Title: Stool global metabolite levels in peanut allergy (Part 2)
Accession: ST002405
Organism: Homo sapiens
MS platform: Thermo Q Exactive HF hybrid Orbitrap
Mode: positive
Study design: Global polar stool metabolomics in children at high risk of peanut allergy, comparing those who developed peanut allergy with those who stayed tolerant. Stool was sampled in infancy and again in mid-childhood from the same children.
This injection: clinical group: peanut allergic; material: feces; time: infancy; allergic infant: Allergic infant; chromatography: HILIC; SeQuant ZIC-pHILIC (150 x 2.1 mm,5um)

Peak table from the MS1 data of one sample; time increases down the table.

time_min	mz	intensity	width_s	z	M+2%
8.54	244.0805	6.0e5	12	-	-
8.54	420.1503	3.3e5	17	1	-
8.54	295.1276	3.1e5	23	-	-
8.54	225.0880	3.1e5	10	-	-
8.54	239.1019	2.4e5	19	-	-
8.54	145.0977	1.7e5	11	-	-
8.56	180.0773	8.5e5	13	1	-
8.56	112.0512	5.2e5	14	-	-
8.56	178.1081	2.5e5	18	-	-
8.56	194.0488	1.6e5	21	-	-
8.56	120.0662	1.5e5	22	-	-
8.59	190.1079	5.7e5	18	-	-
8.59	223.1000	2.3e5	22	-	-
8.59	172.0723	2.2e5	14	-	-
8.61	224.1130	6.4e5	14	-	-
8.61	218.1223	6.4e5	30	-	-
8.61	212.0648	6.0e5	11	-	-
8.61	228.0878	4.2e5	11	-	-
8.61	166.1212	3.0e5	24	-	-
8.61	275.1224	2.8e5	24	-	-
8.61	156.0774	2.7e5	14	-	-
8.61	295.1305	2.6e5	31	-	-
8.61	139.0184	2.1e5	9	-	-
8.61	277.1745	1.9e5	25	-	-
8.61	277.1775	1.9e5	29	-	-
8.61	335.1082	1.8e5	18	-	-
8.61	302.1363	1.6e5	30	-	-
8.65	236.1501	6.5e5	16	-	-
8.65	294.1829	3.8e5	15	-	-
8.65	300.3415	2.3e5	10	-	-
8.65	175.0871	2.2e5	16	-	-
8.65	228.0859	2.2e5	17	-	-
8.65	101.0717	2.0e5	14	-	-
8.65	207.1052	1.9e5	17	-	-
8.65	198.0878	1.9e5	20	-	-
8.65	288.0884	1.9e5	11	1	-
8.65	232.1004	1.6e5	13	-	-
8.65	226.0835	1.5e5	13	-	-
8.67	294.1799	3.1e5	21	-	-
8.67	449.1698	3.0e5	20	1	-
8.70	224.1136	5.5e5	8	-	-
8.70	331.2325	4.7e5	36	-	-
8.70	449.1648	3.6e5	14	1	-
8.70	275.1252	3.2e5	27	-	-
8.70	272.1254	3.0e5	38	-	-
8.70	134.0816	2.8e5	12	-	-
8.70	213.0879	1.9e5	20	-	-
8.70	130.0619	1.5e5	14	-	-
8.73	202.0828	1.0e6	14	-	-
8.73	236.1487	4.3e5	17	-	-
8.73	218.1227	2.9e5	8	-	-
8.73	181.1264	1.8e5	20	-	-
8.73	207.1063	1.7e5	29	-	-
8.73	258.1803	1.7e5	17	-	-
8.73	258.1827	1.6e5	14	-	-
8.73	257.1315	1.6e5	14	-	-
8.73	387.1898	1.6e5	26	-	-
8.73	182.0679	1.5e5	19	-	-
8.75	174.0767	9.7e5	16	-	-
8.75	331.2356	3.9e5	38	-	-
8.75	257.1233	3.9e5	34	-	-
8.75	159.0771	3.1e5	18	-	-
8.75	213.0995	2.0e5	51	-	-
8.75	152.0711	1.5e5	12	-	-
8.78	175.0719	4.1e5	18	-	-
8.78	234.0984	2.7e5	10	-	-
8.78	222.1158	2.5e5	29	-	-
8.78	387.1854	2.4e5	17	-	-
8.78	144.9827	2.3e5	24	-	-
8.78	81.0454	2.1e5	10	-	-
8.78	135.1021	1.9e5	19	-	-
8.78	312.1309	1.6e5	15	-	-
8.78	144.0662	1.5e5	12	-	-
8.78	118.0507	1.4e5	8	-	-
8.78	298.0943	1.4e5	17	-	-
8.83	257.1256	4.6e5	26	-	-
8.83	167.0921	3.0e5	14	-	-
8.83	169.0980	2.1e5	20	-	-
8.83	133.1057	2.0e5	29	-	-
8.83	100.0401	2.0e5	13	-	-
8.83	187.0720	1.8e5	15	-	-
8.83	130.0507	1.7e5	10	-	-
8.83	312.1274	1.6e5	29	-	-
8.85	325.1522	7.4e5	13	1	-
8.85	325.1494	6.7e5	12	1	-
8.85	114.0919	3.6e5	39	-	-
8.85	254.1036	3.5e5	16	-	-
8.85	281.1119	2.5e5	16	-	-
8.85	114.0667	2.0e5	18	-	-
8.85	138.0555	1.9e5	15	-	-
8.85	198.0769	1.8e5	12	-	-
8.85	456.2110	1.7e5	21	-	-
8.85	182.1031	1.6e5	13	-	-
8.85	248.0579	1.6e5	16	-	-
8.85	260.1117	1.5e5	15	-	-
8.88	150.0766	7.6e5	18	-	-
8.88	458.1124	6.1e5	18	1	-
8.88	245.1620	4.3e5	22	-	-
8.88	281.1146	3.5e5	20	-	-
8.88	272.1230	3.2e5	29	-	-
8.88	254.1011	3.1e5	16	-	-
8.88	234.0962	2.1e5	24	-	-
8.88	215.1386	1.4e5	20	-	-
8.90	269.1051	7.4e5	15	1	-
8.90	225.0877	6.4e5	16	1	-
8.90	225.0863	6.1e5	10	1	-
8.90	245.1600	4.5e5	36	-	-
8.90	192.0871	3.2e5	18	-	-
8.90	361.2427	3.2e5	33	-	-
8.90	139.0183	3.1e5	29	-	-
8.90	216.0779	2.5e5	15	-	-
8.90	214.0831	1.6e5	12	-	-
8.92	458.1165	6.7e5	18	1	-
8.92	118.0631	5.6e5	6	-	-
8.92	118.1095	4.9e5	15	-	-
8.92	270.1195	4.0e5	15	-	-
8.92	304.1519	3.7e5	18	-	-
8.92	270.1171	3.0e5	18	-	-
8.92	391.1805	2.8e5	22	-	-
8.92	188.1119	2.2e5	23	-	-
8.92	296.1007	2.1e5	16	-	-
8.92	123.0683	2.0e5	18	-	-
8.92	302.1152	1.7e5	16	-	-
8.92	456.2053	1.7e5	21	-	-
8.92	214.0818	1.7e5	13	-	-
8.92	238.1274	1.6e5	31	-	-
8.92	153.0414	1.5e5	6	-	-
8.92	230.1036	1.4e5	13	-	-
8.95	304.1490	4.1e5	18	-	-
8.95	86.0608	4.0e5	15	-	-
8.95	257.6539	2.1e5	15	-	-
8.95	397.2106	1.8e5	21	-	-
8.95	216.0761	1.6e5	22	-	-
8.97	273.0593	4.2e5	6	-	-
8.97	391.1845	2.6e5	20	-	-
8.97	130.0594	2.5e5	17	-	-
8.97	441.7124	1.5e5	19	2	-
9.00	415.1846	4.4e5	16	1	-
9.00	288.2016	3.7e5	30	-	-
9.00	490.1385	3.0e5	16	1	-
9.00	397.2061	2.4e5	19	-	-
9.00	242.1011	2.3e5	15	-	-
9.00	232.1170	2.3e5	9	-	-
9.00	369.1565	2.1e5	12	1	-
9.00	310.1158	2.0e5	18	-	-
9.00	197.1293	1.9e5	9	-	-
9.00	296.0972	1.8e5	24	-	-
9.00	168.0663	1.7e5	11	-	-
9.00	230.1017	1.5e5	18	-	-
9.02	368.1564	8.6e5	15	1	8
9.02	204.0875	8.5e5	10	-	-
9.02	127.0507	4.8e5	6	-	-
9.02	288.2043	3.9e5	30	-	-
9.02	490.1436	3.7e5	13	1	-
9.02	124.0875	2.6e5	12	-	-
9.02	238.1299	2.4e5	8	-	-
9.02	118.1332	2.2e5	9	-	-
9.02	185.0632	2.2e5	17	-	-
9.02	175.1081	1.9e5	22	-	-
9.02	310.1127	1.8e5	9	-	-
9.02	262.1048	1.8e5	18	-	-
9.02	277.6487	1.7e5	15	-	-
9.02	273.1459	1.5e5	29	-	-
9.04	113.0350	7.1e5	14	-	-
9.04	415.1805	4.7e5	18	1	-
9.04	117.7824	3.8e5	17	3	-
9.04	224.0542	2.8e5	17	-	-
9.04	242.1034	2.5e5	17	-	-
9.04	198.1962	2.3e5	46	-	-
9.04	208.1189	2.0e5	12	-	-
9.04	339.1745	1.9e5	17	-	-
9.04	332.1819	1.8e5	6	-	-
9.04	441.7168	1.8e5	12	-	-
9.04	226.1177	1.7e5	22	-	-
9.04	362.1903	1.7e5	21	-	-
9.04	262.1020	1.6e5	12	-	-
9.04	362.1937	1.6e5	20	-	-
9.04	330.1651	1.5e5	18	-	-
9.04	162.0552	1.5e5	9	-	-
9.04	133.1058	1.5e5	15	-	-
9.08	159.1130	5.0e5	14	-	-
9.08	361.2464	2.9e5	38	1	-
9.08	257.6517	2.9e5	14	-	-
9.08	130.0602	2.8e5	12	-	-
9.08	291.1536	2.0e5	20	-	-
9.08	112.0874	2.0e5	18	-	-
9.08	117.8065	1.9e5	15	-	-
9.08	128.0709	1.8e5	21	-	-
9.08	72.0926	1.8e5	11	-	-
9.10	118.0728	3.0e5	14	-	-
9.10	123.0969	2.4e5	14	-	-
9.10	146.1129	2.3e5	17	-	-
9.10	224.0566	1.9e5	22	-	-
9.10	296.1333	1.9e5	19	-	-
9.10	339.1780	1.6e5	8	-	-
9.10	118.3678	1.6e5	14	-	-
9.13	77.0920	3.9e5	15	-	-
9.13	118.3921	3.5e5	11	-	-
9.13	295.1301	2.5e5	15	-	-
9.13	118.3909	2.1e5	17	-	-
9.13	261.0858	1.6e5	10	-	-
9.13	186.0767	1.5e5	20	-	-
9.15	247.1299	8.3e5	32	1	-
9.15	310.1774	6.2e5	19	1	-
9.15	318.1645	5.6e5	28	-	-
9.15	260.1227	3.3e5	19	-	-
9.15	335.1791	2.8e5	9	-	-
9.15	344.1358	1.7e5	11	-	-
9.18	260.1957	7.4e5	25	1	-
9.18	218.1573	7.2e5	16	-	-
9.18	159.1134	5.5e5	18	-	-
9.18	284.0975	5.3e5	19	1	-
9.18	310.1745	5.3e5	21	1	-
9.18	114.0920	4.1e5	24	-	-
9.18	118.1334	3.3e5	10	-	-
9.18	250.1409	3.1e5	10	-	-
9.18	335.1826	2.8e5	9	-	-
9.18	146.0494	2.7e5	14	-	-
9.18	363.1396	2.1e5	9	-	-
9.18	283.1274	1.6e5	36	-	-
9.18	264.1064	1.5e5	8	-	-
9.18	196.0611	1.5e5	34	-	-
9.20	247.1278	9.7e5	22	1	-
9.20	161.0814	9.1e5	13	-	-
9.20	284.1001	7.1e5	15	1	-
9.20	116.0485	5.6e5	5	-	-
9.20	90.0557	4.3e5	11	-	-
9.20	250.1384	4.2e5	8	-	-
9.20	134.0814	4.2e5	6	-	-
9.20	150.0588	4.0e5	30	-	-
9.20	227.1016	3.7e5	10	-	-
9.20	215.1037	3.6e5	14	-	-
9.20	212.0744	3.4e5	14	-	-
9.20	229.0927	2.7e5	15	-	-
9.20	245.1314	1.8e5	16	-	-
9.20	240.1090	1.8e5	14	-	-
9.20	389.1648	1.7e5	6	-	-
9.20	366.1581	1.6e5	10	-	-
9.20	361.1707	1.6e5	11	-	-
9.20	266.1236	1.6e5	6	-	-
9.20	344.1330	1.5e5	29	-	-
9.20	258.1077	1.5e5	8	-	-
9.23	143.0707	7.1e5	16	-	-
9.23	213.0977	3.2e5	27	-	-
9.23	227.1038	2.6e5	19	-	-
9.23	215.1022	2.6e5	17	-	-
9.23	125.0601	2.3e5	10	-	-
9.23	117.7836	2.3e5	18	-	-
9.23	243.1330	2.2e5	21	-	-
9.23	294.1193	2.2e5	14	-	-
9.23	321.1663	1.6e5	9	-	-
9.25	174.1130	4.9e5	17	-	-
9.25	204.1240	2.6e5	9	-	-
9.25	303.0630	2.4e5	13	-	-
9.25	345.2226	2.0e5	27	-	-
9.25	344.1803	2.0e5	36	-	-
9.25	359.0894	1.8e5	13	-	-
9.25	274.0935	1.7e5	14	-	-
9.29	260.1981	6.7e5	28	-	-
9.29	278.1247	6.1e5	16	-	-
9.29	278.1221	5.8e5	22	-	-
9.29	318.1676	5.7e5	22	1	-
9.29	139.0182	3.8e5	17	-	-
9.29	166.0869	3.2e5	17	-	-
9.29	198.1973	2.9e5	16	-	-
9.29	274.1019	2.8e5	39	-	-
9.29	260.1253	2.7e5	16	-	-
9.29	226.1179	2.5e5	8	-	-
9.29	345.2263	2.2e5	19	-	-
9.29	248.1136	1.9e5	13	-	-
9.29	375.1856	1.5e5	9	-	-
9.31	115.7747	5.2e5	21	-	-
9.31	216.0990	4.1e5	13	-	-
9.31	263.0709	4.0e5	11	-	-
9.31	213.0996	3.9e5	16	-	-
9.31	263.0684	3.6e5	11	-	-
9.31	455.1899	3.6e5	14	-	-
9.31	274.1044	3.5e5	13	-	-
9.31	317.2203	2.7e5	13	-	-
9.31	215.1402	2.7e5	19	-	-
9.31	287.0797	2.7e5	10	-	-
9.31	213.1240	2.3e5	8	-	-
9.31	294.1169	2.2e5	17	-	-
9.31	243.1353	2.2e5	14	-	-
9.31	178.0910	2.0e5	10	-	-
9.31	200.1026	1.9e5	9	-	-
9.31	74.0972	1.9e5	7	-	-
9.31	280.1032	1.9e5	8	-	-
9.31	132.0659	1.5e5	29	-	-
9.31	204.1228	1.5e5	9	-	-
9.31	477.1686	1.4e5	5	-	-
9.34	121.0815	6.1e5	10	-	-
9.34	308.1324	4.9e5	17	-	-
9.34	215.1384	3.5e5	11	-	-
9.34	455.1851	3.4e5	19	-	-
9.34	431.2115	3.0e5	34	-	-
9.34	226.1196	2.2e5	33	-	-
9.34	165.0545	2.0e5	8	-	-
9.34	638.2849	1.8e5	20	-	-
9.34	273.1429	1.7e5	13	-	-
9.34	354.2864	1.5e5	13	-	-
9.36	194.1031	6.3e5	15	-	-
9.36	102.0557	5.3e5	14	-	-
9.36	116.1160	5.1e5	21	-	-
9.36	262.1468	3.1e5	20	-	-
9.36	232.1189	2.7e5	26	-	-
9.36	287.0819	2.5e5	11	-	-
9.36	357.2116	1.9e5	13	-	-
9.36	201.0867	1.7e5	19	-	-
9.36	458.1152	1.6e5	8	-	-
9.39	157.0976	6.4e5	21	-	-
9.39	200.1033	4.2e5	14	-	-
9.39	224.0929	4.0e5	24	-	-
9.39	333.6801	3.3e5	8	-	-
9.39	232.1364	3.2e5	10	-	-
9.39	232.1171	2.9e5	17	-	-
9.39	121.0879	2.4e5	17	-	-
9.39	616.3540	2.4e5	8	-	-
9.39	132.0659	2.0e5	14	-	-
9.39	309.1844	1.9e5	22	2	-
9.41	116.3675	3.5e5	19	-	-
9.41	122.0603	2.9e5	17	-	-
9.41	507.2409	2.6e5	22	-	-
9.41	237.1489	2.2e5	11	-	-
9.41	348.1744	2.1e5	27	-	-
9.41	237.1465	2.1e5	14	-	-
9.41	245.1260	1.6e5	11	-	-
9.44	121.0816	7.5e5	8	-	-
9.44	116.0258	5.6e5	9	-	-
9.44	116.0575	4.7e5	9	-	-
9.44	246.1518	4.6e5	16	-	-
9.44	198.0897	4.1e5	12	-	-
9.44	224.0908	3.8e5	19	-	-
9.44	194.1016	3.8e5	17	-	-
9.44	139.1233	3.7e5	21	-	-
9.44	115.7979	2.6e5	14	-	-
9.44	116.3452	2.5e5	14	-	-
9.44	240.0951	2.1e5	16	-	-
9.44	344.1473	1.8e5	11	-	-
9.44	284.1342	1.8e5	16	-	-
9.46	75.0763	3.2e5	19	-	-
9.46	176.1285	3.2e5	15	-	-
9.46	112.0874	3.1e5	31	-	-
9.46	340.1268	2.6e5	12	-	-
9.46	431.2161	2.6e5	21	-	-
9.46	117.0968	2.4e5	15	-	-
9.46	219.1179	2.4e5	9	-	-
9.46	201.0878	2.3e5	10	-	-
9.49	308.6797	8.4e5	29	2	-
9.49	242.1569	4.2e5	16	-	-
9.49	330.1311	4.0e5	13	-	-
9.49	340.1234	2.9e5	17	-	-
9.49	171.1498	2.1e5	13	-	-
9.49	348.1784	2.0e5	21	-	-
9.49	516.2275	2.0e5	15	-	-
9.49	204.0973	2.0e5	8	-	-
9.49	267.1327	1.9e5	9	-	-
9.49	116.0995	1.7e5	14	-	-
9.49	310.1138	1.7e5	9	-	-
9.49	327.1603	1.6e5	21	-	-
9.49	337.1605	1.5e5	16	-	-
9.51	183.1132	1.0e6	18	-	-
9.51	176.1289	4.8e5	10	-	-
9.51	116.3686	4.3e5	9	-	-
9.51	198.1970	2.5e5	15	-	-
9.51	327.1563	2.4e5	14	-	-
9.51	284.1364	2.1e5	10	-	-
9.51	288.1547	1.7e5	12	-	-
9.51	204.1434	1.5e5	9	-	-
9.51	120.0658	1.4e5	22	-	-
9.54	204.0865	7.5e5	7	-	-
9.54	119.0496	7.3e5	13	-	-
9.54	349.1589	6.3e5	18	1	-
9.54	308.6826	6.1e5	32	2	-
9.54	543.2450	5.9e5	7	1	-
9.54	349.1622	4.6e5	19	1	-
9.54	330.1278	4.2e5	11	-	-
9.54	173.0563	3.7e5	16	-	-
9.54	182.1269	3.7e5	18	-	-
9.54	166.0868	3.6e5	12	-	-
9.54	204.0987	3.4e5	16	-	-
9.54	339.1109	3.0e5	12	-	-
9.54	261.1094	2.4e5	14	-	-
9.54	342.1410	2.3e5	15	-	-
9.54	318.1285	2.2e5	23	-	-
9.54	84.0815	2.1e5	19	-	-
9.54	344.1996	2.0e5	18	-	-
9.54	159.0897	1.8e5	8	-	-
9.54	124.1008	1.5e5	10	-	-
9.54	229.0799	1.5e5	9	-	-
9.54	270.1073	1.5e5	10	-	-
9.54	383.1646	1.4e5	13	-	-
9.58	187.1084	9.5e5	20	1	-
9.58	183.0957	3.6e5	23	-	-
9.58	95.0497	2.5e5	10	-	-
9.58	344.1438	1.8e5	22	-	-
9.58	249.1260	1.5e5	15	-	-
9.58	343.2344	1.5e5	13	-	-
9.58	302.1339	1.4e5	15	-	-
9.61	89.1080	9.9e5	22	-	-
